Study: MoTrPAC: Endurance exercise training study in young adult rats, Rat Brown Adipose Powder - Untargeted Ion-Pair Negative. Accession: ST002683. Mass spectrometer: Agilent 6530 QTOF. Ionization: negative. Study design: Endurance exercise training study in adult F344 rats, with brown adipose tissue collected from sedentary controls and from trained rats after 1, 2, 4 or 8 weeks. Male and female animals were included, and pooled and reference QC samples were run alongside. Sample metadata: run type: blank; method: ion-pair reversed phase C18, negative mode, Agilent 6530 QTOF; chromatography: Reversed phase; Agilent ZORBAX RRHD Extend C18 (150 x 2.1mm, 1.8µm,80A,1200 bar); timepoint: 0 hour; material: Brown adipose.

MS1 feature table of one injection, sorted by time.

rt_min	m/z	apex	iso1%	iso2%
6.06	536.915	2.3e3	-	-
6.06	616.936	2.2e3	-	-
6.06	476.949	2.0e3	-	-
6.06	296.902	1.8e3	-	-
6.06	374.929	1.8e3	-	-
6.06	658.939	1.7e3	-	-
6.06	496.907	1.4e3	-	-
6.06	982.015	1.3e3	-	-
6.06	435.956	1.3e3	-	-
6.06	452.913	1.3e3	-	-
6.06	678.877	1.2e3	-	-
6.06	424.998	1.2e3	-	-
6.08	458.968	2.8e3	-	-
6.08	494.929	2.8e3	-	-
6.08	576.926	2.3e3	-	-
6.08	682.942	1.8e3	-	-
6.08	556.885	1.7e3	-	-
6.08	578.907	1.7e3	-	-
6.08	614.977	1.3e3	-	-
6.08	552.890	1.3e3	-	-
6.09	604.971	2.6e3	-	-
6.09	347.301	1.8e3	-	-
6.09	446.966	1.2e3	-	-
6.11	94.925	1.3e3	-	-
6.13	136.892	3.4e3	-	-
6.13	192.960	2.7e3	-	-
6.13	957.968	2.0e3	-	-
6.13	322.251	1.3e3	-	-
6.14	321.231	1.7e3	-	-
6.14	101.061	1.6e3	-	-
6.16	92.928	2.1e3	-	-
6.16	210.930	2.1e3	-	-
6.16	356.964	2.0e3	-	-
6.16	316.950	1.9e3	-	-
6.16	212.928	1.5e3	-	-
6.18	532.922	1.5e3	-	-
6.19	116.972	2.1e3	-	-
6.19	399.985	1.6e3	-	-
6.19	346.056	1.4e3	-	-
6.19	486.973	1.4e3	-	-
6.19	572.911	1.2e3	-	-
6.19	550.888	1.2e3	-	-
6.21	506.004	2.5e3	-	-
6.21	358.964	2.5e3	-	-
6.21	402.892	1.7e3	-	-
6.21	456.935	1.6e3	-	-
6.21	481.986	1.4e3	-	-
6.23	436.948	3.5e3	-	-
6.23	640.945	2.9e3	-	-
6.23	442.969	2.8e3	-	-
6.23	658.929	2.5e3	-	-
6.23	700.927	2.4e3	-	-
6.23	341.999	2.0e3	-	-
6.23	370.931	1.8e3	-	-
6.23	514.953	1.7e3	-	-
6.23	458.928	1.6e3	-	-
6.23	217.856	1.4e3	-	-
6.23	364.966	1.3e3	-	-
6.23	504.936	1.2e3	-	-
6.24	628.991	3.2e3	-	-
6.24	458.969	3.2e3	-	-
6.24	511.018	3.0e3	-	-
6.24	494.927	2.6e3	-	-
6.24	634.922	2.2e3	-	-
6.24	173.014	2.1e3	-	-
6.24	282.958	1.8e3	-	-
6.24	396.877	1.7e3	-	-
6.24	425.035	1.7e3	-	-
6.24	542.939	1.7e3	-	-
6.24	402.975	1.7e3	-	-
6.24	578.908	1.5e3	-	-
6.24	710.993	1.4e3	-	-
6.24	326.907	1.4e3	-	-
6.26	464.988	3.8e3	-	-
6.26	476.952	2.9e3	-	-
6.26	562.984	2.7e3	-	-
6.26	576.931	2.7e3	34	-
6.26	296.899	2.5e3	-	-
6.26	662.989	2.3e3	-	-
6.26	510.931	2.3e3	-	-
6.26	382.012	2.2e3	-	-
6.26	378.908	2.1e3	-	-
6.26	374.928	2.0e3	-	-
6.26	370.924	1.5e3	-	-
6.26	580.923	1.4e3	-	-
6.26	467.023	1.3e3	-	-
6.26	528.902	1.3e3	-	-
6.26	718.910	1.3e3	-	-
6.26	238.969	1.3e3	-	-
6.26	646.959	1.3e3	-	-
6.28	429.015	3.3e3	-	-
6.28	558.942	3.0e3	-	-
6.28	276.941	2.8e3	-	-
6.28	408.983	2.8e3	-	-
6.28	554.881	2.1e3	-	-
6.28	412.926	1.9e3	-	-
6.28	492.940	1.8e3	-	-
6.28	232.869	1.6e3	-	-
6.28	336.968	1.6e3	-	-
6.28	642.938	1.6e3	-	-
6.28	450.920	1.6e3	-	-
6.28	746.966	1.6e3	-	-
6.28	612.902	1.5e3	-	-
6.28	694.903	1.5e3	-	-
6.28	276.960	1.4e3	-	-
6.28	670.981	1.4e3	-	-
6.28	638.879	1.4e3	-	-
6.28	782.927	1.3e3	-	-
6.28	432.954	1.2e3	-	-
6.29	318.975	3.3e3	-	-
6.29	534.923	3.3e3	-	-
6.29	618.921	3.1e3	-	-
6.29	358.954	2.7e3	-	-
6.29	524.972	2.4e3	-	-
6.29	722.947	2.2e3	-	-
6.29	412.932	2.2e3	-	-
6.29	592.938	2.1e3	-	-
6.29	698.929	2.1e3	-	-
6.29	564.962	1.8e3	-	-
6.29	265.041	1.8e3	-	-
6.29	742.913	1.7e3	-	-
6.29	549.023	1.4e3	-	-
6.29	626.927	1.3e3	-	-
6.29	230.869	1.3e3	-	-
6.29	684.941	1.3e3	-	-
6.29	376.961	1.2e3	-	-
6.29	404.965	1.2e3	-	-
6.31	382.985	3.6e3	-	-
6.31	510.938	2.5e3	-	-
6.31	664.963	2.4e3	-	-
6.31	624.946	2.2e3	-	-
6.31	490.987	1.8e3	-	-
6.31	1038.931	1.8e3	-	-
6.31	706.948	1.7e3	-	-
6.31	300.981	1.7e3	-	-
6.31	512.916	1.7e3	-	-
6.31	606.960	1.7e3	-	-
6.31	540.927	1.6e3	-	-
6.31	674.941	1.5e3	-	-
6.31	666.944	1.5e3	-	-
6.31	343.032	1.4e3	-	-
6.31	519.954	1.3e3	-	-
6.31	758.918	1.2e3	-	-
6.33	426.030	1.3e3	-	-
6.34	209.971	3.7e3	-	-
6.34	365.964	3.4e3	-	-
6.34	508.991	2.5e3	-	-
6.34	489.955	2.3e3	-	-
6.34	655.994	2.0e3	-	-
6.34	446.962	1.6e3	-	-
6.34	532.972	1.6e3	-	-
6.36	89.025	3.6e3	-	-
6.36	420.047	3.5e3	-	-
6.36	529.052	3.4e3	-	-
6.36	441.034	2.9e3	-	-
6.36	535.990	2.8e3	-	-
6.36	420.967	2.6e3	-	-
6.36	245.969	2.4e3	-	-
6.36	174.957	2.0e3	-	-
6.36	413.049	1.8e3	-	-
6.36	590.986	1.6e3	-	-
6.36	329.921	1.6e3	-	-
6.36	190.002	1.5e3	-	-
6.36	538.997	1.5e3	-	-
6.36	617.998	1.3e3	-	-
6.38	434.094	3.7e3	-	-
6.38	237.986	3.7e3	-	-
6.38	604.061	3.6e3	-	-
6.38	405.001	3.6e3	-	-
6.38	280.034	3.5e3	-	-
6.38	487.006	3.5e3	-	-
6.38	473.037	3.3e3	-	-
6.38	598.045	3.1e3	-	-
6.38	595.093	3.1e3	-	-
6.38	380.037	3.0e3	-	-
6.38	324.996	2.7e3	-	-
6.38	362.905	2.4e3	-	-
6.38	319.990	2.3e3	-	-
6.38	620.021	2.3e3	-	-
6.38	432.001	2.2e3	-	-
6.38	495.059	2.2e3	-	-
6.38	458.007	2.2e3	-	-
6.38	577.039	2.2e3	-	-
6.38	586.064	2.1e3	-	-
6.38	568.029	2.1e3	-	-
6.38	437.042	2.1e3	-	-
6.38	401.996	2.0e3	-	-
6.38	464.016	1.8e3	-	-
6.38	477.972	1.8e3	-	-
6.38	368.052	1.6e3	-	-
6.38	451.248	1.5e3	-	-
6.38	573.031	1.4e3	-	-
6.38	680.046	1.4e3	-	-
6.38	342.986	1.3e3	-	-
6.38	520.025	1.2e3	-	-
6.38	552.994	1.2e3	-	-
6.39	362.037	3.5e3	-	-
6.39	519.107	3.4e3	-	-
6.39	1037.931	3.4e3	-	-
6.39	428.993	3.0e3	-	-
